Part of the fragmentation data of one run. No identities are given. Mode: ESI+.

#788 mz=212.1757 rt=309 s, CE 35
72.023 9
124.084 22
126.115 25
141.099 35
143.166 55
144.137 4
193.029 8
195.177 100
196.162 13

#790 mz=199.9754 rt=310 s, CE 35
158.958 100
176.855 5

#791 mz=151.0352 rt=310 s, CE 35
88.999 8
109.973 100
127.958 6
133.058 9

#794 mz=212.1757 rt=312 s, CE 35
72.095 7
124.084 21
126.136 24
141.113 29
143.175 48
179.139 5
193.011 12
194.089 10
195.190 100
196.164 12

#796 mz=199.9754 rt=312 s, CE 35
74.086 6
159.030 100
176.899 4

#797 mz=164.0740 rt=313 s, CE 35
102.063 100

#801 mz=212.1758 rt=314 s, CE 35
124.145 17
126.156 23
141.122 38
143.180 52
194.125 9
195.183 100

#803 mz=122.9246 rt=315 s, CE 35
72.920 9
81.115 35
82.110 13
96.042 14
98.031 4
114.031 100

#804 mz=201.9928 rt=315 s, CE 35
129.981 100
140.061 16
158.055 6
161.043 6

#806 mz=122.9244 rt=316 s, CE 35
79.084 4
81.092 17
81.980 20
102.081 4
105.023 7
114.063 100

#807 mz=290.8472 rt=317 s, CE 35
206.872 100

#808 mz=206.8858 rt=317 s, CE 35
123.018 100

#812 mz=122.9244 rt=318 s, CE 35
79.040 51
81.116 93
81.808 41
95.258 16
104.210 16
108.670 31
114.179 100

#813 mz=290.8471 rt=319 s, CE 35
206.983 100

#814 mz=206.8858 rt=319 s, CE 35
122.897 100

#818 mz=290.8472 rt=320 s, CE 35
206.831 100

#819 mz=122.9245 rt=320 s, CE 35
114.022 100

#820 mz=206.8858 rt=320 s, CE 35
123.035 100

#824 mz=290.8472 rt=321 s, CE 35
206.881 100

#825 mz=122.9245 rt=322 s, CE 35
94.901 30
114.088 100

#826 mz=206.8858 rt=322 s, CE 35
123.050 100

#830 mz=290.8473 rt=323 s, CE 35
122.954 4
206.861 100

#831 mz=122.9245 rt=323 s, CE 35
73.065 76
114.026 100

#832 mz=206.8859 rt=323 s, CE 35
122.894 100

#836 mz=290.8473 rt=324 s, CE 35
206.908 100

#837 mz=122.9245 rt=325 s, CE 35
57.166 100

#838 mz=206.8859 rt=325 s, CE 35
123.008 100

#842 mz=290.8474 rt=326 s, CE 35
206.849 100

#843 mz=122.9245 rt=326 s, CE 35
79.103 36
81.271 100
114.085 71

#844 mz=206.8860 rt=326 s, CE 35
122.893 100

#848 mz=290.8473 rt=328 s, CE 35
206.879 100

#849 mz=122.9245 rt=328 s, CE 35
81.172 97
95.163 100

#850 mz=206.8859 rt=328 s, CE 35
122.889 100

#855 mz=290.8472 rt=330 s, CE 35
206.890 100

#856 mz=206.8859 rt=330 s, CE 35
122.972 100

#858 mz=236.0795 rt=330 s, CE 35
86.085 8
149.022 100
177.156 26
192.076 58

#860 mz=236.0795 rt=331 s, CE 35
86.097 16
149.022 100
150.034 5
177.108 30
192.082 51
193.091 5

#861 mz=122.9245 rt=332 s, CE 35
67.073 14
73.085 5
79.114 10
82.110 31
95.097 100
95.960 7
114.025 99

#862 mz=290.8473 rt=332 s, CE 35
206.836 100

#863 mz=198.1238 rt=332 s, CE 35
95.150 7
154.125 100

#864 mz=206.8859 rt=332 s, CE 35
122.928 100

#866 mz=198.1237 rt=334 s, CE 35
95.129 7
154.154 100
155.139 10

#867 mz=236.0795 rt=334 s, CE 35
149.040 100
152.068 17
177.203 25
192.105 57
195.008 4

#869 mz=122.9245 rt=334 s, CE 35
89.041 5
96.064 7
105.034 15
113.898 100

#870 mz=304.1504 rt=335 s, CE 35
286.207 100

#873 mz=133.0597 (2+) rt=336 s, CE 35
81.094 16
87.074 100
113.010 13
116.092 8
118.232 9
122.148 20
123.088 57
124.132 46
143.071 21
144.069 41
235.213 16

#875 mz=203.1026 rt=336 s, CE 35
102.140 10
114.042 100
142.051 7
157.054 35
175.160 4
185.088 16
186.113 32

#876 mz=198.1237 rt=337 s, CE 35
95.094 7
154.156 100

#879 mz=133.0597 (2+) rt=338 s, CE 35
81.136 13
87.040 100
113.159 14
116.096 8
118.080 6
122.083 18
123.102 46
124.155 40
143.027 13
144.054 32
235.170 13

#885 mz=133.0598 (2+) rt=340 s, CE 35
81.054 10
87.065 100
113.044 7
116.109 6
122.087 10
123.065 31
124.129 29
143.064 11
144.067 21
235.137 9

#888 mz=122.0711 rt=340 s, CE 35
80.993 100

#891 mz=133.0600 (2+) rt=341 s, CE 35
81.085 4
87.044 100
115.981 7
122.075 6
123.077 15
124.220 14
143.089 4
144.118 12
235.263 5

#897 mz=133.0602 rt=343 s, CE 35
87.084 100
116.015 6
124.168 6

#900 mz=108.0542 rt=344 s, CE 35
59.995 100
90.081 25

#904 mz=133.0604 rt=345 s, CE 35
87.002 100
115.980 7
123.149 5
124.150 5

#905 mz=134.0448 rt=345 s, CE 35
88.062 34
116.002 100

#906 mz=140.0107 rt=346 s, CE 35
99.015 100

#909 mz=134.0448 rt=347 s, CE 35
88.013 35
115.999 100

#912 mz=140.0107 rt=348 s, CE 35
98.982 100

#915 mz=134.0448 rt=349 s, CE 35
88.113 30
115.987 100

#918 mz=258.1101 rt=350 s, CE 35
104.136 100

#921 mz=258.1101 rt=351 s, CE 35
104.103 100

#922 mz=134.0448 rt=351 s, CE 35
87.997 34
115.998 100

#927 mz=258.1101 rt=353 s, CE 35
104.065 100

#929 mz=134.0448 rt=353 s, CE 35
88.121 37
115.954 100

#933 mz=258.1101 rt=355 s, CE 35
104.130 100

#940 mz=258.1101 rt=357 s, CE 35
104.092 100

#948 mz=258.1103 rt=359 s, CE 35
104.079 100

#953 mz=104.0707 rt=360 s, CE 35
86.056 36
87.072 100

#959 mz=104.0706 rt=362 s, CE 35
86.037 37
87.055 100

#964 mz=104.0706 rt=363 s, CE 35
86.119 41
87.019 100

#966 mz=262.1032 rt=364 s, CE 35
87.089 8
133.094 100
134.110 90
245.181 5
246.182 5

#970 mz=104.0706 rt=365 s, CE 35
86.083 38
87.067 100

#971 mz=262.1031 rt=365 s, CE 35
87.071 8
133.064 100
134.101 94
217.062 4
245.068 7
246.180 6

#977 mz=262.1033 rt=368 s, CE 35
87.064 6
88.043 5
130.082 10
133.094 100
134.054 89
216.994 9
235.152 5
245.024 12
246.186 8

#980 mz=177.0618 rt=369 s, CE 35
60.998 30
134.012 100

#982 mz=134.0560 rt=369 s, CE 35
61.035 76
91.077 62
116.047 19
117.058 100

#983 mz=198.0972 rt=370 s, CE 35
153.993 4
157.004 7
180.043 100

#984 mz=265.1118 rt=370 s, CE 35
122.082 100
144.079 54
247.181 6

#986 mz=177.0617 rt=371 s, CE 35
61.015 29
134.039 100

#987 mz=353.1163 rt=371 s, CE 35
134.060 5
177.073 100

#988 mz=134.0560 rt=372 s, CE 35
61.054 73
91.127 57
116.010 4
117.002 100

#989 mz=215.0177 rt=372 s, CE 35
98.987 100
154.930 19

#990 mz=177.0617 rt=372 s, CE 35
60.996 25
62.057 12
132.054 34
134.120 38
135.019 100

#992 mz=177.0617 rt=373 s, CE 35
61.053 28
134.014 100

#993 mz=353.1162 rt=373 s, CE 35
134.042 6
177.027 100

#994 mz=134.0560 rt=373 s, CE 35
61.037 78
90.979 61
117.052 100

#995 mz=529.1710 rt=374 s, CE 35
230.985 18
253.059 15
275.195 17
348.369 29
349.078 45
352.816 87
367.126 40
394.933 29
400.189 16
407.060 100
436.754 20
468.880 63
510.873 55
511.495 25

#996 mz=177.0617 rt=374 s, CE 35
61.019 26
62.018 13
132.039 36
134.116 43
134.998 100

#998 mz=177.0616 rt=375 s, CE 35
61.054 30
134.040 100

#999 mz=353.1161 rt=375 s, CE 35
134.112 5
177.075 100

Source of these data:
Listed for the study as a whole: Physcomitrium patens, blank sample
Acquired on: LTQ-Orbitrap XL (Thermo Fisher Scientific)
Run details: tissue: gametophore; strain: Gransden; treatment: 18O treatment; organism: Physcomitrium patens
Title: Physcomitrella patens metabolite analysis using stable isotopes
